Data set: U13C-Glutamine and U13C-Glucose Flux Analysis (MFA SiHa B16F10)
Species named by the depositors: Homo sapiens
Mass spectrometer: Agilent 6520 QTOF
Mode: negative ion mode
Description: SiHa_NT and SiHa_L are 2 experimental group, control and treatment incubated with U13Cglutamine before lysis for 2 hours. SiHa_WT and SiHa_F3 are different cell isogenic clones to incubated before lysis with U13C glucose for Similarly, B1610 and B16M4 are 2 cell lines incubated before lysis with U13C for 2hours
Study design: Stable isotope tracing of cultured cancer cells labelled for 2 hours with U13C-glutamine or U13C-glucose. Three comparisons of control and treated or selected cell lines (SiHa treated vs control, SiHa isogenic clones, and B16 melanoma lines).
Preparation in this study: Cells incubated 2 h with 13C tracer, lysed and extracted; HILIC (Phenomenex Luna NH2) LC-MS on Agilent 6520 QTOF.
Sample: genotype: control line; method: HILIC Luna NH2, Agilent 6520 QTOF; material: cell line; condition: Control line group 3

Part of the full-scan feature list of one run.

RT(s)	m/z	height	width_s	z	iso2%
587	260.918	1.8e3	29	-	-
587	807.585	1.3e3	44	-	-
587	278.115	1.2e3	12	-	-
587	288.981	1.2e3	7	-	-
587	222.045	1.1e3	27	-	-
587	315.108	1.0e3	8	-	-
588	818.604	2.5e3	59	-	-
588	796.555	2.3e3	32	-	-
588	730.544	1.8e3	106	1	-
588	368.245	1.6e3	46	-	-
588	519.116	1.4e3	16	-	-
589	263.053	2.7e3	22	-	-
589	314.904	2.1e3	34	-	-
589	305.074	1.3e3	12	-	-
589	420.142	1.1e3	55	-	-
590	388.128	3.3e3	74	-	-
590	329.092	3.2e3	63	-	-
590	372.140	2.1e3	66	-	-
590	290.067	1.6e3	7	-	-
590	333.095	1.5e3	7	-	-
590	417.069	1.1e3	8	-	-
591	808.567	3.3e3	78	-	-
591	207.073	2.9e3	9	-	-
591	232.923	2.3e3	22	-	-
591	276.049	1.8e3	18	-	-
591	364.123	1.4e3	38	-	-
591	277.062	1.3e3	8	-	-
592	332.071	3.2e3	17	-	-
592	257.923	3.0e3	28	-	-
592	329.921	1.8e3	30	-	-
592	415.168	1.4e3	27	-	-
592	846.559	1.3e3	20	-	-
592	289.061	1.2e3	9	-	-
593	331.102	3.2e3	67	-	-
593	312.094	2.1e3	32	1	-
593	327.032	1.9e3	12	-	-
593	810.560	1.6e3	49	-	-
593	380.904	1.5e3	27	-	-
593	316.065	1.4e3	10	-	-
593	415.173	1.1e3	14	-	-
594	817.612	2.4e3	46	-	-
594	217.056	2.1e3	6	-	-
594	390.127	1.7e3	28	-	-
594	313.908	1.4e3	30	-	-
594	822.572	1.3e3	26	1	-
594	766.522	1.1e3	25	-	-
595	328.150	3.8e3	26	-	-
595	259.919	2.5e3	31	-	-
595	198.953	2.4e3	31	-	-
595	304.065	2.2e3	10	-	-
595	276.931	1.9e3	28	-	-
595	317.097	1.7e3	22	-	-
595	339.041	1.1e3	6	-	-
595	513.157	1.1e3	36	-	-
595	367.030	1.1e3	8	-	-
596	302.060	1.7e3	16	-	-
596	329.148	1.4e3	6	-	-
597	809.569	1.8e3	85	-	-
597	217.115	1.7e3	20	-	-
597	336.896	1.5e3	25	-	-
597	394.969	1.1e3	23	-	-
598	395.967	2.0e3	17	-	-
598	392.963	1.8e3	11	-	-
598	855.977	1.3e3	37	-	-
599	392.959	1.4e3	24	-	-
599	343.089	1.1e3	8	-	-
600	524.296	1.7e3	18	-	-
600	323.096	1.5e3	14	-	-
600	307.955	1.3e3	10	-	-
600	226.969	1.1e3	4	-	-
601	982.994	3.6e3	69	-	-
601	217.065	3.1e3	7	-	-
601	285.102	2.9e3	35	-	-
601	806.582	2.6e3	64	-	-
601	269.978	1.9e3	23	-	-
601	286.932	1.7e3	8	-	-
601	326.101	1.6e3	20	-	-
601	519.112	1.3e3	14	-	-
601	416.065	1.1e3	11	-	-
601	307.011	1.0e3	7	-	-
602	196.009	2.4e3	16	-	-
602	289.946	2.3e3	9	-	-
602	303.075	1.8e3	29	-	-
602	307.112	1.7e3	10	-	-
602	192.997	1.5e3	19	-	-
602	327.035	1.5e3	7	-	-
602	390.122	1.5e3	6	-	-
602	229.978	1.5e3	13	-	-
602	238.064	1.3e3	10	-	-
602	523.282	1.3e3	20	-	-
602	408.980	1.3e3	9	-	-
603	405.974	1.9e3	10	-	-
603	144.047	1.5e3	7	-	-
603	142.051	1.2e3	8	-	-
603	286.995	1.2e3	8	-	-
604	272.986	2.6e3	22	-	-
604	225.083	2.4e3	15	-	-
604	323.090	2.0e3	7	-	-
604	283.989	1.5e3	9	-	-
604	313.088	1.4e3	7	-	-
